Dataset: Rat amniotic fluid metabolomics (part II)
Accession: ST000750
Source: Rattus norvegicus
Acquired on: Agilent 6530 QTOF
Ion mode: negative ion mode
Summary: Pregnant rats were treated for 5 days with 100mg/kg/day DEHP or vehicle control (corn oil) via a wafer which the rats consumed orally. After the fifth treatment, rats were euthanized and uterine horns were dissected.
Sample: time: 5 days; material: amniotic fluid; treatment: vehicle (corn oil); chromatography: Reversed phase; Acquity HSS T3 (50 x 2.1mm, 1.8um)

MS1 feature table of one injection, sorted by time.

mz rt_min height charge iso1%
320.062 0.89 3.2e3 - -
302.043 0.89 2.3e3 - -
239.065 0.89 1.4e3 - -
177.039 0.89 1.3e3 - -
231.051 0.89 1.2e3 - -
449.012 0.89 9.9e2 - -
264.897 0.89 9.0e2 - -
154.918 0.89 3.0e3 - -
202.973 0.89 2.4e3 - -
163.058 0.89 2.4e3 - -
360.125 0.89 2.2e3 - -
209.062 0.89 1.9e3 - -
479.117 0.89 1.4e3 - -
152.882 0.89 1.1e3 - -
356.099 0.89 1.1e3 - -
318.017 0.89 1.1e3 - -
116.035 0.90 3.4e3 - -
225.061 0.90 2.7e3 - -
328.105 0.90 1.8e3 - -
370.052 0.90 9.8e2 - -
164.948 0.90 9.1e2 - -
295.984 0.91 3.0e3 1 19
326.984 0.91 1.8e3 - -
404.015 0.91 1.7e3 - -
379.096 0.91 1.4e3 - -
458.063 0.91 1.2e3 - -
166.046 0.92 3.0e3 - -
206.005 0.92 1.7e3 - -
306.016 0.92 1.3e3 - -
260.057 0.93 4.1e3 - -
262.060 0.93 3.6e3 - -
264.056 0.93 1.9e3 - -
134.867 0.93 1.2e3 - -
261.057 0.93 1.0e3 - -
96.960 0.94 2.8e3 - -
379.962 0.94 1.7e3 - -
184.022 0.94 1.3e3 - -
289.070 0.94 1.1e3 - -
408.001 0.94 1.1e3 - -
174.984 0.96 4.5e3 - -
126.959 0.96 4.5e3 - -
349.999 0.96 4.4e3 - -
424.099 0.96 4.3e3 - -
118.997 0.96 4.3e3 - -
333.052 0.96 4.2e3 - -
220.971 0.96 4.2e3 - -
243.020 0.96 3.6e3 - -
145.018 0.96 2.7e3 - -
328.065 0.96 2.5e3 - -
257.029 0.96 2.3e3 - -
326.944 0.96 2.1e3 - -
86.974 0.96 1.5e3 - -
94.889 0.96 1.2e3 - -
411.987 0.96 1.1e3 - -
183.978 0.97 2.1e3 - -
270.050 0.97 2.0e3 - -
184.970 0.97 2.0e3 - -
132.974 0.97 1.7e3 - -
495.102 0.97 1.3e3 - -
246.998 0.97 1.3e3 - -
462.015 0.97 1.1e3 - -
301.999 0.97 1.1e3 - -
96.924 0.98 2.9e3 - -
243.926 0.98 2.6e3 1 29
161.007 0.98 2.1e3 - -
260.950 0.98 2.0e3 - -
69.002 0.98 1.8e3 - -
134.827 0.98 1.3e3 - -
220.039 0.98 1.1e3 - -
160.801 0.99 1.5e3 - -
267.030 0.99 1.4e3 - -
242.020 0.99 1.2e3 - -
206.898 0.99 9.4e2 - -
182.975 0.99 8.9e2 - -
416.018 0.99 3.1e3 - -
370.975 0.99 2.2e3 - -
154.877 0.99 1.7e3 - -
264.942 0.99 1.3e3 - -
276.919 0.99 1.0e3 - -
213.002 1.02 3.5e3 - -
195.050 1.02 3.3e3 - -
144.030 1.02 2.6e3 - -
209.064 1.02 1.6e3 - -
214.971 1.02 9.9e2 - -
272.957 1.03 2.6e3 - -
116.071 1.03 2.4e3 - -
213.889 1.03 2.3e3 - -
354.934 1.03 1.6e3 - -
289.936 1.03 1.3e3 - -
145.015 1.03 1.2e3 - -
218.039 1.03 1.1e3 - -
247.040 1.04 1.6e3 - -
246.061 1.04 1.1e3 - -
257.819 1.04 1.0e3 - -
224.997 1.04 9.9e2 - -
166.015 1.04 3.6e3 - -
215.887 1.04 1.3e3 - -
353.008 1.04 1.3e3 - -
218.984 1.04 1.2e3 - -
112.040 1.04 1.1e3 - -
171.012 1.04 9.9e2 - -
176.975 1.05 3.4e3 - -
230.965 1.05 1.7e3 - -
374.993 1.05 1.6e3 - -
280.931 1.05 1.2e3 - -
294.973 1.05 1.1e3 - -
368.987 1.05 1.1e3 - -
361.086 1.05 9.7e2 - -
194.989 1.05 9.3e2 - -
185.007 1.06 4.1e3 - -
258.950 1.06 2.7e3 - -
342.055 1.06 2.6e3 - -
196.960 1.06 2.5e3 - -
101.024 1.06 1.8e3 - -
277.861 1.06 1.8e3 - -
279.861 1.06 1.7e3 - -
292.960 1.06 1.7e3 - -
99.009 1.06 1.6e3 - -
199.805 1.06 1.5e3 - -
171.009 1.06 1.4e3 - -
232.944 1.06 1.3e3 - -
195.810 1.07 2.2e3 - -
85.030 1.07 1.5e3 - -
286.983 1.07 1.3e3 - -
139.000 1.07 1.2e3 - -
234.932 1.07 9.0e2 - -
280.042 1.08 3.3e3 - -
215.885 1.08 1.2e3 - -
131.039 1.08 1.1e3 - -
118.943 1.08 9.1e2 - -
197.807 1.09 3.0e3 - -
122.024 1.09 9.8e2 - -
258.999 1.09 1.5e3 - -
239.034 1.09 9.1e2 - -
360.064 1.10 1.6e3 - -
293.078 1.10 1.2e3 - -
92.928 1.11 2.0e3 - -
306.014 1.11 1.9e3 - -
316.043 1.11 1.6e3 - -
186.929 1.11 1.2e3 - -
94.925 1.11 1.1e3 - -
257.818 1.12 1.6e3 - -
350.040 1.12 1.3e3 - -
207.050 1.12 1.0e3 - -
160.841 1.13 3.0e3 - -
162.838 1.13 2.4e3 - -
226.918 1.14 1.3e3 - -
255.821 1.14 1.6e3 - -
309.102 1.14 1.0e3 - -
243.955 1.15 1.3e3 - -
305.942 1.16 2.3e3 - -
342.045 1.16 1.6e3 - -
359.984 1.16 1.2e3 - -
367.932 1.16 1.1e3 - -
249.982 1.16 9.8e2 - -
308.096 1.17 4.0e3 1 23
288.878 1.17 3.0e3 - -
389.050 1.17 2.3e3 - -
337.019 1.17 2.0e3 - -
451.039 1.17 1.7e3 - -
264.012 1.17 1.5e3 - -
257.994 1.17 1.1e3 - -
391.058 1.17 1.0e3 - -
167.032 1.17 1.0e3 - -
325.991 1.17 9.6e2 - -
164.012 1.18 4.5e3 - -
305.939 1.18 2.6e3 - -
290.874 1.18 2.6e3 - -
399.009 1.18 2.0e3 - -
399.075 1.18 1.5e3 - -
253.984 1.18 1.4e3 - -
473.019 1.18 9.2e2 - -
145.011 1.18 9.1e2 - -
307.938 1.19 1.3e3 - -
182.071 1.19 9.3e2 - -
249.056 1.19 1.7e3 - -
393.068 1.19 1.0e3 - -
133.049 1.19 1.0e3 - -
443.093 1.19 9.4e2 - -
140.986 1.20 1.3e3 - -
207.052 1.20 1.0e3 - -
218.981 1.21 1.2e3 - -
71.014 1.21 9.3e2 - -
88.040 1.22 1.6e3 - -
374.115 1.22 1.6e3 - -
209.063 1.22 1.4e3 - -
198.038 1.22 1.2e3 - -
155.013 1.23 3.6e3 - -
145.061 1.23 2.4e3 - -
159.029 1.23 1.5e3 - -
297.982 1.23 1.4e3 - -
165.038 1.23 1.4e3 - -
174.959 1.24 3.1e3 - -
295.984 1.24 2.1e3 - -
412.027 1.24 1.1e3 - -
378.015 1.24 9.0e2 - -
357.974 1.24 3.0e3 - -
316.041 1.24 3.0e3 - -
404.129 1.24 2.2e3 - -
174.077 1.24 9.0e2 - -
350.103 1.25 1.5e3 - -
419.973 1.25 1.0e3 - -
111.016 1.25 1.0e3 - -
187.046 1.25 9.6e2 - -
308.006 1.25 9.3e2 - -
292.079 1.26 4.5e3 - -
306.011 1.26 2.4e3 - -
360.070 1.26 1.4e3 - -
242.062 1.27 1.9e3 - -
379.958 1.27 1.7e3 - -
321.997 1.27 1.6e3 - -
463.120 1.27 1.4e3 - -
367.994 1.27 1.1e3 - -
499.041 1.27 9.3e2 - -
222.990 1.28 2.0e3 - -
359.972 1.28 1.3e3 - -
302.029 1.28 1.2e3 - -
419.966 1.28 1.2e3 - -
448.155 1.28 1.0e3 - -
526.050 1.28 9.7e2 - -
405.105 1.29 3.3e3 - -
306.092 1.29 2.6e3 - -
360.127 1.29 2.5e3 - -
310.025 1.29 2.4e3 - -
525.054 1.29 2.3e3 - -
445.092 1.29 1.9e3 - -
495.133 1.29 1.4e3 - -
399.094 1.29 1.3e3 - -
379.096 1.29 1.2e3 1 38
497.055 1.29 9.9e2 - -
368.064 1.29 9.9e2 - -
728.104 1.29 9.4e2 - -
406.103 1.29 8.8e2 - -
503.070 1.29 4.1e3 1 35
586.178 1.29 3.8e3 1 34
218.040 1.29 3.2e3 - -
342.056 1.29 3.0e3 - -
236.967 1.29 3.0e3 - -
195.049 1.29 2.7e3 - -
303.049 1.29 2.4e3 - -
451.099 1.29 1.6e3 - -
435.064 1.29 1.4e3 - -
580.158 1.29 1.4e3 1 45
644.135 1.29 1.4e3 1 36
257.032 1.29 1.3e3 - -
361.986 1.29 1.3e3 - -
99.008 1.29 1.2e3 - -
638.118 1.29 1.2e3 - -
722.095 1.29 1.1e3 - -
73.030 1.30 4.6e3 - -
282.039 1.30 4.4e3 1 19
320.073 1.30 3.9e3 1 20
185.007 1.30 2.2e3 - -
229.036 1.30 1.4e3 - -
176.974 1.30 1.3e3 - -
367.999 1.30 1.2e3 - -
165.035 1.31 9.8e2 - -
341.030 1.33 2.2e3 - -
140.988 1.33 1.4e3 - -
207.048 1.33 1.2e3 - -
281.184 1.33 1.2e3 - -
357.060 1.34 1.5e3 - -
248.972 1.34 1.3e3 - -
311.050 1.34 1.1e3 - -
244.069 1.34 2.3e3 - -
357.055 1.34 1.6e3 - -
283.036 1.34 1.2e3 - -
190.057 1.35 3.7e3 - -
374.155 1.35 2.6e3 1 38
209.062 1.35 1.2e3 - -
347.110 1.36 1.9e3 1 26
242.107 1.36 1.9e3 - -
194.928 1.36 1.4e3 - -
320.061 1.37 2.5e3 - -
238.046 1.37 2.1e3 - -
232.998 1.37 1.9e3 - -
208.972 1.38 3.0e3 - -
201.051 1.38 2.0e3 - -
228.985 1.38 1.2e3 - -
331.111 1.38 1.2e3 - -
176.900 1.38 9.1e2 - -
197.022 1.39 9.7e2 - -
297.053 1.39 9.5e2 - -
216.908 1.39 3.3e3 - -
317.098 1.39 2.6e3 - -
162.996 1.39 2.5e3 - -
199.029 1.39 1.5e3 - -
283.102 1.39 1.3e3 - -
269.086 1.41 2.1e3 - -
238.891 1.41 1.4e3 - -
144.030 1.41 1.3e3 - -
281.103 1.41 1.1e3 - -
224.993 1.41 1.1e3 - -
297.116 1.42 1.1e3 - -
247.039 1.42 1.0e3 - -
188.002 1.43 3.7e3 - -
164.835 1.43 1.8e3 - -
293.056 1.43 1.3e3 - -
156.915 1.44 2.1e3 - -
400.111 1.44 2.4e3 - -
285.069 1.44 1.2e3 - -
212.875 1.44 8.9e2 - -
129.020 1.45 3.6e3 - -
173.009 1.45 3.0e3 - -
305.051 1.45 2.4e3 - -
403.107 1.45 1.8e3 - -
402.107 1.45 1.7e3 - -
270.077 1.45 1.6e3 - -
404.115 1.45 1.5e3 - -
290.078 1.45 1.4e3 - -
375.167 1.45 1.4e3 - -
207.050 1.45 1.2e3 - -
118.050 1.45 9.9e2 - -
351.149 1.46 3.8e3 1 20
361.107 1.46 3.6e3 1 25
245.061 1.46 3.3e3 - -
242.101 1.46 2.0e3 - -
252.019 1.46 1.1e3 - -
333.989 1.46 1.1e3 - -
192.023 1.46 9.1e2 - -
257.957 1.47 3.6e3 - -
265.990 1.47 3.5e3 - -
350.070 1.47 2.5e3 - -
352.076 1.47 1.7e3 - -
483.163 1.47 1.6e3 - -
312.008 1.47 1.5e3 - -
574.287 1.47 1.2e3 - -
430.224 1.47 1.1e3 - -
292.931 1.47 9.2e2 - -
154.918 1.48 4.3e3 - -
445.188 1.48 4.0e3 - -
481.163 1.48 3.8e3 - -
265.988 1.48 3.4e3 - -
117.019 1.48 2.8e3 - -
383.109 1.48 1.9e3 - -
216.038 1.48 1.8e3 - -
318.017 1.48 1.7e3 - -
436.241 1.48 1.6e3 1 30
88.041 1.48 1.3e3 - -
256.956 1.48 1.2e3 - -
317.023 1.48 1.1e3 - -
254.950 1.48 1.1e3 - -
324.018 1.48 1.1e3 - -
341.121 1.48 9.7e2 - -
130.956 1.48 9.5e2 - -
338.182 1.49 3.8e3 1 22
257.082 1.49 2.3e3 - -
238.050 1.49 1.7e3 - -
244.068 1.49 1.5e3 - -
73.030 1.49 1.1e3 - -
452.210 1.49 1.1e3 - -
145.055 1.49 3.4e3 - -
149.042 1.49 2.8e3 - -
311.143 1.49 1.5e3 - -
176.091 1.49 1.4e3 - -
333.051 1.49 1.0e3 - -
292.073 1.50 1.5e3 - -
334.048 1.50 1.3e3 - -
143.034 1.50 9.9e2 - -
162.042 1.50 9.9e2 - -
256.114 1.51 4.4e3 - -
331.116 1.51 1.8e3 - -
229.071 1.51 1.8e3 - -
418.137 1.51 1.5e3 - -
487.195 1.51 1.2e3 - -
163.056 1.51 9.3e2 - -
201.058 1.52 1.6e3 - -
174.077 1.52 1.5e3 - -
120.014 1.52 1.2e3 - -
207.047 1.52 1.1e3 - -
386.075 1.52 9.8e2 - -
242.097 1.53 1.9e3 - -
194.927 1.53 1.8e3 - -
319.027 1.53 1.2e3 - -
246.064 1.53 1.0e3 - -
189.045 1.53 9.0e2 - -
225.060 1.54 3.2e3 - -
256.034 1.54 2.0e3 - -
406.103 1.54 1.4e3 - -
274.075 1.54 1.3e3 - -
284.165 1.54 1.2e3 - -
261.182 1.54 9.6e2 - -
227.068 1.54 4.5e3 1 23
205.036 1.54 3.3e3 - -
446.192 1.54 1.9e3 - -
165.037 1.54 1.8e3 - -
402.109 1.54 1.7e3 - -
276.018 1.54 1.6e3 - -
132.092 1.54 1.5e3 - -
359.160 1.54 1.4e3 - -
238.055 1.54 1.1e3 - -
345.134 1.55 4.5e3 - -
190.046 1.55 2.5e3 - -
240.063 1.55 2.5e3 - -
360.100 1.55 2.1e3 - -
328.034 1.55 1.8e3 - -
419.131 1.55 1.6e3 - -
159.030 1.55 1.5e3 - -
489.195 1.55 1.0e3 - -
306.078 1.55 9.7e2 - -
